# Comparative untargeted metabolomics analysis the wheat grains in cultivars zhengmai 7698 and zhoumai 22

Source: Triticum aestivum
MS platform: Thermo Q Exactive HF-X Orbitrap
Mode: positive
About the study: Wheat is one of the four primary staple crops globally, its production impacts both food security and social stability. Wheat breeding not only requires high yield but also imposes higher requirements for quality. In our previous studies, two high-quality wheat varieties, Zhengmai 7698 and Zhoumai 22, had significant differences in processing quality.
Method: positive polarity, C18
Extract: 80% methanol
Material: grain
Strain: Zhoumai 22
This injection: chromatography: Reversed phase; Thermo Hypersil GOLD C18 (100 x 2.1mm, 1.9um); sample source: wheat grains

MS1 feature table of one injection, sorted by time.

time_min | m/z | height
10.09 | 383.3675 | 3.8e6
10.10 | 671.4855 | 6.3e6
10.10 | 665.1491 | 6.0e6
10.10 | 529.1738 | 5.9e6
10.10 | 597.1614 | 5.2e6
10.10 | 437.1932 | 4.8e6
10.10 | 562.5273 | 3.9e6
10.11 | 437.3600 | 6.5e6
10.11 | 445.2923 | 3.9e6
10.12 | 532.3374 | 1.5e7
10.12 | 510.3557 | 1.1e7
10.12 | 451.3184 | 7.4e6
10.12 | 353.2454 | 5.4e6
10.13 | 388.3549 | 1.1e7
10.13 | 548.3715 | 7.3e6
10.13 | 227.1254 | 4.9e6
10.14 | 538.5387 | 2.3e7
10.14 | 570.3530 | 1.2e7
10.14 | 874.5533 | 7.6e6
10.14 | 366.3730 | 4.5e6
10.15 | 408.3082 | 5.7e6
10.15 | 587.4289 | 5.0e6
10.15 | 1096.0457 | 5.0e6
10.15 | 167.0228 | 4.5e6
10.15 | 250.1779 | 3.9e6
10.16 | 872.5388 | 7.6e6
10.16 | 509.3448 | 6.4e6
10.17 | 181.0384 | 8.2e6
10.17 | 401.3024 | 7.6e6
10.17 | 135.0327 | 5.6e6
10.17 | 504.3060 | 1.3e7
10.17 | 482.3236 | 8.6e6
10.17 | 392.3132 | 8.0e6
10.17 | 313.2114 | 6.8e6
10.17 | 281.2953 | 3.9e6
10.18 | 371.2943 | 8.4e6
10.18 | 497.3235 | 7.5e6
10.18 | 838.6373 | 4.2e6
10.19 | 291.2682 | 1.4e7
10.19 | 305.2453 | 5.8e6
10.19 | 543.3503 | 4.9e6
10.19 | 543.1002 | 4.3e6
10.19 | 526.2884 | 4.1e6
10.20 | 445.2713 | 1.8e7
10.20 | 385.2259 | 5.4e6
10.21 | 573.1469 | 8.9e6
10.21 | 643.2831 | 3.7e6
10.22 | 959.5699 | 2.1e7
10.22 | 479.3130 | 1.2e7
10.22 | 409.2713 | 7.4e6
10.22 | 481.2305 | 4.3e6
10.23 | 459.2481 | 6.5e6
10.23 | 424.8968 | 5.9e6
10.23 | 413.3239 | 4.4e6
10.23 | 412.7772 | 3.9e6
10.24 | 481.3293 | 9.0e6
10.24 | 463.3186 | 5.2e6
10.24 | 351.2869 | 4.5e6
10.24 | 356.9094 | 4.4e6
10.25 | 133.0346 | 1.3e7
10.25 | 220.9347 | 1.1e7
10.26 | 288.9220 | 1.7e7
10.27 | 421.3286 | 6.9e6
10.27 | 397.3829 | 5.1e6
10.28 | 430.9138 | 1.9e7
10.28 | 362.9262 | 1.2e7
10.28 | 498.9013 | 9.2e6
10.28 | 801.5477 | 4.6e6
10.29 | 467.3133 | 2.2e7
10.29 | 405.2976 | 1.8e7
10.29 | 876.5699 | 1.5e7
10.29 | 425.3412 | 1.0e7
10.29 | 353.2461 | 7.8e6
10.29 | 566.8885 | 7.3e6
10.29 | 495.3654 | 6.6e6
10.29 | 634.8759 | 5.3e6
10.29 | 431.3131 | 4.7e6
10.29 | 615.4018 | 4.0e6
10.30 | 702.8635 | 5.0e6
10.31 | 546.3529 | 1.4e7
10.31 | 270.2792 | 1.0e7
10.31 | 351.2277 | 7.9e6
10.31 | 561.3757 | 6.3e6
10.32 | 292.2612 | 9.5e6
10.32 | 877.5737 | 7.2e6
10.33 | 610.5405 | 1.6e7
10.33 | 555.2668 | 1.3e7
10.33 | 533.2852 | 1.1e7
10.33 | 545.3421 | 7.6e6
10.33 | 315.2296 | 5.8e6
10.33 | 483.3674 | 5.0e6
10.33 | 345.2385 | 4.8e6
10.34 | 631.4690 | 2.1e7
10.35 | 499.1566 | 6.7e6
10.36 | 447.3233 | 2.6e7
10.36 | 687.4794 | 6.7e6
10.37 | 503.3709 | 9.7e6
10.37 | 749.5078 | 7.9e6
10.37 | 669.4696 | 7.4e6
10.37 | 535.3600 | 5.7e6
10.37 | 418.3289 | 5.5e6
10.37 | 504.3435 | 4.4e6
10.37 | 482.3595 | 3.7e6
10.38 | 689.4958 | 2.8e7
10.38 | 647.4209 | 2.7e7
10.38 | 761.5886 | 2.6e7
10.38 | 683.4835 | 1.9e7
10.38 | 551.4345 | 1.8e7
10.38 | 951.7256 | 1.6e7
10.38 | 653.4755 | 1.5e7
10.38 | 893.7180 | 1.5e7
10.38 | 345.2306 | 1.3e7
10.38 | 911.7301 | 1.2e7
10.38 | 1086.8041 | 1.1e7
10.38 | 883.5301 | 1.1e7
10.38 | 1208.0031 | 1.0e7
10.38 | 603.5349 | 8.0e6
10.38 | 295.1946 | 7.5e6
10.38 | 363.1818 | 6.9e6
10.38 | 743.5416 | 6.7e6
10.38 | 715.4074 | 6.6e6
10.38 | 641.4041 | 6.2e6
10.38 | 343.2693 | 6.0e6
10.38 | 659.4490 | 6.0e6
10.38 | 925.6443 | 5.6e6
10.38 | 677.4606 | 5.3e6
10.38 | 471.3442 | 5.0e6
10.38 | 928.7270 | 4.7e6
10.38 | 885.5420 | 4.7e6
10.38 | 993.6279 | 4.5e6
10.38 | 593.5159 | 4.4e6
10.38 | 745.5550 | 4.3e6
10.38 | 667.5269 | 4.1e6
10.38 | 377.2203 | 4.1e6
10.38 | 877.7271 | 4.0e6
10.38 | 403.3185 | 4.0e6
10.38 | 851.6396 | 3.9e6
10.38 | 704.6163 | 3.9e6
10.39 | 375.2960 | 1.6e7
10.39 | 661.4648 | 1.4e7
10.39 | 259.2454 | 1.4e7
10.39 | 583.4606 | 8.9e6
10.39 | 573.4171 | 8.9e6
10.39 | 857.6561 | 8.9e6
10.39 | 395.2079 | 8.6e6
10.39 | 215.1255 | 6.7e6
10.39 | 409.1618 | 5.1e6
10.39 | 685.4639 | 4.6e6
10.39 | 361.2801 | 4.4e6
10.39 | 605.4432 | 4.2e6
10.39 | 373.2258 | 4.0e6
10.39 | 599.5088 | 3.8e6
10.39 | 1203.8658 | 3.8e6
10.40 | 917.7201 | 2.7e7
10.40 | 601.5191 | 1.3e7
10.40 | 861.6577 | 8.6e6
10.40 | 350.3028 | 4.7e6
10.40 | 709.3908 | 3.8e6
10.41 | 716.5219 | 1.3e7
10.41 | 783.3964 | 4.5e6
10.41 | 405.3338 | 4.1e6
10.42 | 539.3920 | 1.4e7
10.42 | 495.3084 | 8.9e6
10.42 | 927.7248 | 7.9e6
10.42 | 450.3064 | 7.2e6
10.42 | 505.1739 | 6.2e6
10.42 | 349.2715 | 4.3e6
10.43 | 479.3130 | 2.2e7
10.43 | 425.3774 | 1.1e7
10.43 | 431.1693 | 8.2e6
10.43 | 562.1640 | 7.1e6
10.43 | 407.3673 | 5.1e6
10.43 | 433.3075 | 4.2e6
10.43 | 365.3027 | 4.1e6
10.43 | 851.3824 | 4.0e6
10.44 | 742.5384 | 1.4e7
10.44 | 463.3184 | 1.1e7
10.44 | 507.3654 | 8.6e6
10.44 | 615.4479 | 6.1e6
10.44 | 573.1626 | 5.8e6
10.44 | 347.2944 | 5.7e6
10.44 | 548.2957 | 4.3e6
10.45 | 1039.7935 | 2.3e7
10.45 | 433.4041 | 7.4e6
10.45 | 721.3568 | 7.3e6
10.45 | 641.1491 | 6.8e6
10.45 | 335.2920 | 5.6e6
10.46 | 463.2608 | 2.4e7
10.46 | 467.3500 | 1.3e7
10.46 | 481.3655 | 1.2e7
10.46 | 233.1174 | 1.2e7
10.46 | 343.2266 | 9.8e6
10.46 | 409.3462 | 6.7e6
10.46 | 221.1174 | 4.6e6
10.46 | 369.2419 | 4.1e6
10.47 | 207.1017 | 1.2e7
10.47 | 429.2974 | 9.4e6
10.47 | 289.1800 | 5.1e6
10.47 | 301.1799 | 4.8e6
10.47 | 517.3277 | 4.8e6
